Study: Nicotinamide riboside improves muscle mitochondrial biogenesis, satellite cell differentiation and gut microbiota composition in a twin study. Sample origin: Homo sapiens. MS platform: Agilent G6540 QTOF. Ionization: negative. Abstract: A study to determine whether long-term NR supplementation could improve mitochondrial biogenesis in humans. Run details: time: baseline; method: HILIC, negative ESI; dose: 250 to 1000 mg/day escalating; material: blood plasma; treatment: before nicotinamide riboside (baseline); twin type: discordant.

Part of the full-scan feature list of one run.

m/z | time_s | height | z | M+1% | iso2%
372.999 | 310 | 1.3e3 | - | - | -
300.996 | 310 | 1.1e3 | - | - | -
465.000 | 310 | 1.1e3 | - | - | -
430.995 | 310 | 1.0e3 | - | - | -
416.993 | 310 | 9.6e2 | - | - | -
318.986 | 311 | 1.3e3 | - | - | -
118.993 | 311 | 1.2e3 | - | - | -
280.986 | 311 | 1.1e3 | - | - | -
288.997 | 311 | 1.0e3 | - | - | -
664.993 | 311 | 9.9e2 | - | - | -
350.991 | 311 | 1.3e3 | - | - | -
484.995 | 311 | 1.3e3 | - | - | -
291.002 | 311 | 1.3e3 | - | - | -
526.997 | 311 | 1.3e3 | - | - | -
298.995 | 311 | 1.1e3 | - | - | -
600.994 | 312 | 1.3e3 | - | - | -
537.001 | 312 | 1.2e3 | - | - | -
480.994 | 312 | 1.2e3 | - | - | -
564.996 | 312 | 1.1e3 | - | - | -
362.992 | 312 | 1.1e3 | - | - | -
403.001 | 312 | 1.1e3 | - | - | -
770.998 | 312 | 9.8e2 | - | - | -
332.991 | 312 | 1.1e3 | - | - | -
404.994 | 312 | 1.1e3 | - | - | -
346.997 | 312 | 1.0e3 | - | - | -
656.995 | 312 | 1.0e3 | - | - | -
436.998 | 313 | 1.5e3 | - | - | -
504.998 | 313 | 1.4e3 | - | - | -
312.990 | 313 | 1.2e3 | - | - | -
346.994 | 313 | 1.2e3 | - | - | -
426.995 | 313 | 1.0e3 | - | - | -
652.995 | 313 | 1.0e3 | - | - | -
762.991 | 313 | 9.7e2 | - | - | -
440.996 | 314 | 1.5e3 | - | - | -
544.974 | 314 | 1.3e3 | - | - | -
616.999 | 314 | 1.0e3 | - | - | -
530.988 | 314 | 1.0e3 | - | - | -
408.993 | 314 | 1.6e3 | - | - | -
324.989 | 314 | 1.5e3 | - | - | -
192.991 | 314 | 1.4e3 | - | - | -
669.007 | 314 | 1.3e3 | - | - | -
550.996 | 314 | 1.3e3 | - | - | -
434.993 | 314 | 1.3e3 | - | - | -
520.996 | 314 | 1.2e3 | - | - | -
714.998 | 314 | 1.1e3 | - | - | -
566.998 | 314 | 1.1e3 | - | - | -
442.994 | 314 | 1.1e3 | - | - | -
626.998 | 314 | 1.1e3 | - | - | -
472.998 | 315 | 1.6e3 | - | - | -
368.990 | 315 | 1.5e3 | - | - | -
488.995 | 315 | 1.5e3 | - | - | -
414.998 | 315 | 1.3e3 | - | - | -
316.992 | 315 | 1.3e3 | - | - | -
615.002 | 315 | 1.2e3 | - | - | -
562.998 | 315 | 1.2e3 | - | - | -
487.000 | 315 | 1.1e3 | - | - | -
462.993 | 315 | 1.1e3 | - | - | -
330.988 | 315 | 1.1e3 | - | - | -
560.996 | 315 | 1.0e3 | - | - | -
376.989 | 315 | 1.6e3 | - | - | -
438.996 | 315 | 1.5e3 | - | - | -
388.995 | 315 | 1.3e3 | - | - | -
400.996 | 315 | 1.3e3 | - | - | -
386.992 | 315 | 1.3e3 | - | - | -
675.001 | 315 | 1.2e3 | - | - | -
673.002 | 315 | 1.1e3 | - | - | -
713.000 | 315 | 1.1e3 | - | - | -
304.995 | 315 | 1.1e3 | - | - | -
354.993 | 315 | 1.1e3 | - | - | -
667.000 | 315 | 1.1e3 | - | - | -
478.998 | 315 | 1.1e3 | - | - | -
649.000 | 315 | 1.0e3 | - | - | -
542.997 | 315 | 1.0e3 | - | - | -
494.987 | 315 | 9.7e2 | - | - | -
300.993 | 316 | 1.5e3 | - | - | -
256.990 | 316 | 1.4e3 | - | - | -
254.990 | 316 | 1.4e3 | - | - | -
423.000 | 316 | 1.3e3 | - | - | -
373.004 | 316 | 1.3e3 | - | - | -
458.991 | 316 | 1.2e3 | - | - | -
242.990 | 316 | 1.2e3 | - | - | -
753.002 | 316 | 1.2e3 | - | - | -
700.998 | 316 | 1.2e3 | - | - | -
342.988 | 316 | 1.1e3 | - | - | -
348.995 | 316 | 1.1e3 | - | - | -
428.994 | 316 | 1.1e3 | - | - | -
586.999 | 317 | 1.5e3 | - | - | -
334.994 | 317 | 1.5e3 | - | - | -
500.994 | 317 | 1.5e3 | - | - | -
584.997 | 317 | 1.1e3 | - | - | -
370.992 | 317 | 1.1e3 | - | - | -
726.999 | 317 | 1.1e3 | - | - | -
590.997 | 317 | 1.0e3 | - | - | -
684.998 | 317 | 9.9e2 | - | - | -
444.984 | 317 | 1.5e3 | - | - | -
356.993 | 317 | 1.4e3 | - | - | -
644.990 | 317 | 1.1e3 | - | - | -
378.997 | 317 | 1.1e3 | - | - | -
224.996 | 317 | 9.6e2 | - | - | -
522.997 | 318 | 1.5e3 | - | - | -
370.997 | 318 | 1.4e3 | - | - | -
467.000 | 318 | 1.3e3 | - | - | -
532.998 | 318 | 1.2e3 | - | - | -
636.998 | 318 | 1.2e3 | - | - | -
228.992 | 318 | 1.0e3 | - | - | -
694.980 | 318 | 1.0e3 | - | - | -
703.001 | 318 | 9.8e2 | - | - | -
440.993 | 318 | 1.5e3 | - | - | -
422.995 | 318 | 1.4e3 | - | - | -
632.997 | 318 | 1.4e3 | - | - | -
242.052 | 318 | 1.3e3 | - | - | -
620.992 | 318 | 1.2e3 | - | - | -
498.995 | 318 | 1.2e3 | - | - | -
450.998 | 318 | 1.1e3 | - | - | -
446.989 | 318 | 1.0e3 | - | - | -
448.991 | 318 | 9.6e2 | - | - | -
332.996 | 319 | 1.2e3 | - | - | -
362.994 | 319 | 1.1e3 | - | - | -
343.045 | 319 | 1.1e3 | - | - | -
352.993 | 319 | 1.0e3 | - | - | -
733.004 | 319 | 1.0e3 | - | - | -
212.991 | 319 | 9.9e2 | - | - | -
508.991 | 320 | 1.5e3 | - | - | -
402.996 | 320 | 1.3e3 | - | - | -
576.993 | 320 | 1.2e3 | - | - | -
452.997 | 320 | 1.2e3 | - | - | -
149.045 | 320 | 1.2e3 | - | - | -
594.984 | 320 | 1.1e3 | - | - | -
629.000 | 320 | 1.1e3 | - | - | -
602.995 | 320 | 1.1e3 | - | - | -
524.994 | 320 | 1.0e3 | - | - | -
518.990 | 320 | 1.0e3 | - | - | -
610.996 | 320 | 1.0e3 | - | - | -
562.994 | 320 | 1.0e3 | - | - | -
456.991 | 320 | 1.0e3 | - | - | -
502.996 | 320 | 1.5e3 | - | - | -
430.991 | 320 | 1.4e3 | - | - | -
454.999 | 320 | 1.4e3 | - | - | -
646.998 | 320 | 1.2e3 | - | - | -
131.035 | 320 | 1.0e3 | - | - | -
528.999 | 320 | 1.0e3 | - | - | -
582.998 | 321 | 1.3e3 | - | - | -
572.993 | 321 | 1.3e3 | - | - | -
482.997 | 321 | 1.3e3 | - | - | -
552.996 | 321 | 1.3e3 | - | - | -
761.000 | 321 | 1.2e3 | - | - | -
435.000 | 321 | 1.2e3 | - | - | -
487.000 | 321 | 1.2e3 | - | - | -
574.996 | 321 | 1.1e3 | - | - | -
750.998 | 321 | 1.1e3 | - | - | -
704.996 | 321 | 1.0e3 | - | - | -
768.999 | 321 | 9.9e2 | - | - | -
406.993 | 322 | 1.4e3 | - | - | -
767.000 | 322 | 1.2e3 | - | - | -
290.998 | 322 | 1.1e3 | - | - | -
476.993 | 322 | 1.1e3 | - | - | -
456.995 | 322 | 1.4e3 | - | - | -
107.035 | 322 | 1.3e3 | - | - | -
296.995 | 322 | 1.1e3 | - | - | -
236.980 | 322 | 1.1e3 | - | - | -
663.003 | 322 | 1.1e3 | - | - | -
506.996 | 322 | 1.0e3 | - | - | -
350.992 | 323 | 1.5e3 | - | - | -
382.996 | 323 | 1.3e3 | - | - | -
410.993 | 323 | 1.2e3 | - | - | -
478.997 | 323 | 1.2e3 | - | - | -
580.992 | 323 | 1.1e3 | - | - | -
622.997 | 323 | 1.1e3 | - | - | -
424.992 | 323 | 1.0e3 | - | - | -
324.993 | 323 | 1.4e3 | - | - | -
258.998 | 323 | 1.4e3 | - | - | -
468.993 | 323 | 1.4e3 | - | - | -
464.992 | 323 | 1.3e3 | - | - | -
556.996 | 323 | 1.2e3 | - | - | -
654.997 | 323 | 1.2e3 | - | - | -
284.997 | 323 | 1.1e3 | - | - | -
669.006 | 323 | 1.0e3 | - | - | -
665.004 | 323 | 9.8e2 | - | - | -
242.989 | 324 | 1.4e3 | - | - | -
494.981 | 324 | 1.4e3 | - | - | -
380.995 | 324 | 1.2e3 | - | - | -
320.996 | 324 | 1.2e3 | - | - | -
334.991 | 324 | 1.0e3 | - | - | -
536.994 | 324 | 9.8e2 | - | - | -
208.984 | 324 | 9.7e2 | - | - | -
61.988 | 325 | 1.5e3 | - | - | -
306.997 | 325 | 1.5e3 | - | - | -
280.985 | 325 | 1.4e3 | - | - | -
480.993 | 325 | 1.4e3 | - | - | -
295.053 | 325 | 1.3e3 | - | - | -
386.987 | 325 | 1.3e3 | - | - | -
274.994 | 325 | 1.2e3 | - | - | -
549.003 | 325 | 1.2e3 | - | - | -
598.997 | 325 | 1.2e3 | - | - | -
312.991 | 325 | 1.1e3 | - | - | -
416.993 | 325 | 1.1e3 | - | - | -
680.996 | 325 | 1.0e3 | - | - | -
660.999 | 325 | 9.9e2 | - | - | -
573.001 | 325 | 9.7e2 | - | - | -
268.988 | 325 | 1.4e3 | - | - | -
336.993 | 325 | 1.4e3 | - | - | -
458.996 | 325 | 1.2e3 | - | - | -
470.997 | 325 | 1.2e3 | - | - | -
181.061 | 325 | 1.1e3 | - | - | -
756.998 | 325 | 9.9e2 | - | - | -
735.005 | 325 | 9.7e2 | - | - | -
537.003 | 326 | 1.4e3 | - | - | -
176.998 | 326 | 1.3e3 | - | - | -
372.997 | 326 | 1.3e3 | - | - | -
356.991 | 326 | 1.3e3 | - | - | -
672.994 | 326 | 1.3e3 | - | - | -
486.995 | 326 | 1.2e3 | - | - | -
744.977 | 326 | 1.2e3 | - | - | -
696.999 | 326 | 1.2e3 | - | - | -
585.001 | 326 | 1.0e3 | - | - | -
446.997 | 326 | 1.0e3 | - | - | -
474.995 | 326 | 9.9e2 | - | - | -
168.990 | 326 | 9.8e2 | - | - | -
493.001 | 326 | 9.7e2 | - | - | -
102.956 | 326 | 1.4e3 | - | - | -
644.982 | 326 | 1.2e3 | - | - | -
304.992 | 326 | 1.2e3 | - | - | -
291.003 | 326 | 1.2e3 | - | - | -
404.998 | 326 | 1.2e3 | - | - | -
286.993 | 326 | 1.1e3 | - | - | -
452.999 | 326 | 1.1e3 | - | - | -
302.990 | 326 | 1.0e3 | - | - | -
426.989 | 327 | 1.3e3 | - | - | -
612.996 | 327 | 1.2e3 | - | - | -
396.994 | 327 | 1.2e3 | - | - | -
289.000 | 327 | 1.0e3 | - | - | -
597.001 | 327 | 1.0e3 | - | - | -
482.993 | 328 | 1.3e3 | - | - | -
314.988 | 328 | 1.2e3 | - | - | -
546.999 | 328 | 1.2e3 | - | - | -
462.992 | 328 | 1.1e3 | - | - | -
466.998 | 328 | 1.1e3 | - | - | -
568.997 | 328 | 1.0e3 | - | - | -
520.993 | 328 | 1.0e3 | - | - | -
529.002 | 328 | 1.0e3 | - | - | -
340.997 | 328 | 1.3e3 | - | - | -
650.999 | 328 | 1.1e3 | - | - | -
686.996 | 328 | 1.0e3 | - | - | -
498.999 | 329 | 9.9e2 | - | - | -
366.995 | 329 | 1.0e3 | - | - | -
360.995 | 330 | 1.1e3 | - | - | -
613.002 | 330 | 9.9e2 | - | - | -
565.000 | 331 | 1.5e3 | - | - | -
338.998 | 331 | 1.4e3 | - | - | -
543.005 | 331 | 1.3e3 | - | - | -
514.994 | 331 | 1.2e3 | - | - | -
566.999 | 331 | 1.1e3 | - | - | -
837.013 | 331 | 1.1e3 | - | - | -
273.000 | 331 | 1.0e3 | - | - | -
406.988 | 331 | 1.4e3 | - | - | -
259.982 | 331 | 1.2e3 | - | - | -
250.995 | 331 | 1.1e3 | - | - | -
604.996 | 331 | 1.1e3 | - | - | -
640.991 | 331 | 9.9e2 | - | - | -
474.986 | 332 | 1.1e3 | - | - | -
701.007 | 333 | 1.0e3 | - | - | -
356.998 | 333 | 1.5e3 | - | - | -
408.992 | 333 | 1.1e3 | - | - | -
348.991 | 334 | 1.1e3 | - | - | -
426.983 | 334 | 1.0e3 | - | - | -
648.997 | 334 | 9.6e2 | - | - | -
180.989 | 335 | 1.1e3 | - | - | -
679.005 | 335 | 1.0e3 | - | - | -
406.994 | 335 | 1.0e3 | - | - | -
446.991 | 336 | 1.1e3 | - | - | -
480.989 | 336 | 1.0e3 | - | - | -
316.946 | 337 | 1.4e3 | - | - | -
452.923 | 338 | 1.6e3 | - | - | -
360.988 | 339 | 1.0e3 | - | - | -
631.002 | 340 | 1.1e3 | - | - | -
647.006 | 340 | 1.0e3 | - | - | -
516.995 | 340 | 1.4e3 | - | - | -
368.985 | 340 | 1.1e3 | - | - | -
448.994 | 341 | 1.1e3 | - | - | -
468.998 | 341 | 1.1e3 | - | - | -
614.999 | 341 | 1.0e3 | - | - | -
693.001 | 341 | 1.0e3 | - | - | -
636.997 | 341 | 9.9e2 | - | - | -
408.990 | 342 | 1.2e3 | - | - | -
584.995 | 342 | 1.1e3 | - | - | -
599.001 | 342 | 1.1e3 | - | - | -
520.996 | 342 | 1.1e3 | - | - | -
240.991 | 342 | 1.0e3 | - | - | -
418.993 | 342 | 1.6e3 | - | - | -
434.997 | 342 | 1.3e3 | - | - | -
470.991 | 342 | 1.2e3 | - | - | -
566.990 | 342 | 1.1e3 | - | - | -
635.008 | 342 | 1.0e3 | - | - | -
502.997 | 343 | 1.2e3 | - | - | -
466.993 | 343 | 1.1e3 | - | - | -
306.996 | 343 | 1.1e3 | - | - | -
346.994 | 344 | 1.2e3 | - | - | -
550.994 | 344 | 1.1e3 | - | - | -
531.000 | 344 | 1.1e3 | - | - | -
580.999 | 344 | 1.0e3 | - | - | -
534.994 | 344 | 1.0e3 | - | - | -
544.992 | 344 | 9.9e2 | - | - | -
454.997 | 344 | 9.8e2 | - | - | -
590.994 | 344 | 1.2e3 | - | - | -
402.996 | 344 | 1.1e3 | - | - | -
399.000 | 345 | 1.1e3 | - | - | -
566.993 | 345 | 1.1e3 | - | - | -
274.993 | 345 | 1.1e3 | - | - | -
228.992 | 345 | 1.0e3 | - | - | -
498.998 | 345 | 1.0e3 | - | - | -
618.992 | 345 | 9.9e2 | - | - | -
408.993 | 346 | 1.5e3 | - | - | -
600.996 | 346 | 1.1e3 | - | - | -
392.990 | 346 | 1.1e3 | - | - | -
604.996 | 347 | 1.2e3 | - | - | -
372.998 | 347 | 1.2e3 | - | - | -
358.995 | 347 | 1.6e3 | - | - | -
268.987 | 347 | 1.4e3 | - | - | -
512.996 | 347 | 1.4e3 | - | - | -
497.001 | 347 | 1.2e3 | - | - | -
462.999 | 347 | 1.1e3 | - | - | -
540.996 | 347 | 1.1e3 | - | - | -
661.005 | 347 | 1.1e3 | - | - | -
633.001 | 347 | 1.1e3 | - | - | -
460.997 | 347 | 1.0e3 | - | - | -
641.000 | 347 | 1.0e3 | - | - | -
302.989 | 348 | 1.4e3 | - | - | -
720.996 | 348 | 1.4e3 | - | - | -
386.994 | 348 | 1.3e3 | - | - | -
226.992 | 348 | 1.3e3 | - | - | -
314.992 | 348 | 1.2e3 | - | - | -
482.995 | 348 | 1.2e3 | - | - | -
388.993 | 348 | 1.2e3 | - | - | -
519.003 | 348 | 1.2e3 | - | - | -
316.990 | 348 | 1.2e3 | - | - | -
340.995 | 348 | 1.2e3 | - | - | -
548.999 | 348 | 1.1e3 | - | - | -
296.995 | 348 | 1.1e3 | - | - | -
644.994 | 348 | 1.1e3 | - | - | -
474.995 | 348 | 1.0e3 | - | - | -
298.990 | 348 | 1.0e3 | - | - | -
786.998 | 348 | 1.0e3 | - | - | -
418.993 | 348 | 1.3e3 | - | - | -
436.994 | 348 | 1.3e3 | - | - | -
336.995 | 348 | 1.3e3 | - | - | -
619.001 | 348 | 1.2e3 | - | - | -
679.004 | 348 | 1.2e3 | - | - | -
338.998 | 348 | 1.2e3 | - | - | -
444.986 | 348 | 1.1e3 | - | - | -
416.993 | 348 | 1.1e3 | - | - | -
480.993 | 348 | 1.1e3 | - | - | -
354.993 | 348 | 1.1e3 | - | - | -
478.997 | 348 | 1.1e3 | - | - | -
432.996 | 348 | 1.1e3 | - | - | -
578.994 | 348 | 1.0e3 | - | - | -
729.002 | 348 | 1.0e3 | - | - | -
446.997 | 348 | 1.0e3 | - | - | -
648.998 | 348 | 1.0e3 | - | - | -
673.000 | 348 | 9.9e2 | - | - | -
290.997 | 348 | 9.8e2 | - | - | -
404.996 | 348 | 9.7e2 | - | - | -
388.997 | 349 | 1.3e3 | - | - | -
414.999 | 349 | 1.3e3 | - | - | -
458.991 | 349 | 1.2e3 | - | - | -
536.997 | 349 | 1.2e3 | - | - | -
438.995 | 349 | 1.2e3 | - | - | -
370.994 | 349 | 1.2e3 | - | - | -
348.996 | 349 | 1.1e3 | - | - | -
568.997 | 349 | 1.1e3 | - | - | -
424.993 | 349 | 1.0e3 | - | - | -
627.002 | 349 | 9.9e2 | - | - | -
663.001 | 349 | 9.7e2 | - | - | -
526.995 | 349 | 9.7e2 | - | - | -
455.001 | 350 | 1.1e3 | - | - | -
321.000 | 350 | 1.1e3 | - | - | -
597.000 | 350 | 1.0e3 | - | - | -
434.992 | 350 | 1.3e3 | - | - | -
470.997 | 350 | 1.2e3 | - | - | -
336.990 | 351 | 1.2e3 | - | - | -
572.995 | 351 | 1.1e3 | - | - | -
481.002 | 351 | 1.1e3 | - | - | -
683.001 | 351 | 1.1e3 | - | - | -
342.990 | 351 | 1.1e3 | - | - | -
594.998 | 351 | 9.9e2 | - | - | -
515.002 | 351 | 1.1e3 | - | - | -
382.999 | 352 | 1.4e3 | - | - | -
432.993 | 352 | 1.3e3 | - | - | -
468.992 | 352 | 1.2e3 | - | - | -
494.994 | 352 | 1.1e3 | - | - | -
458.987 | 352 | 9.9e2 | - | - | -
396.991 | 353 | 1.2e3 | - | - | -
462.992 | 353 | 1.0e3 | - | - | -
356.993 | 353 | 1.4e3 | - | - | -
360.992 | 353 | 1.0e3 | - | - | -
556.992 | 354 | 1.2e3 | - | - | -
366.996 | 354 | 1.2e3 | - | - | -
346.996 | 355 | 1.2e3 | - | - | -
322.991 | 355 | 9.7e2 | - | - | -
186.104 | 355 | 1.3e3 | - | - | -
490.995 | 355 | 1.3e3 | - | - | -
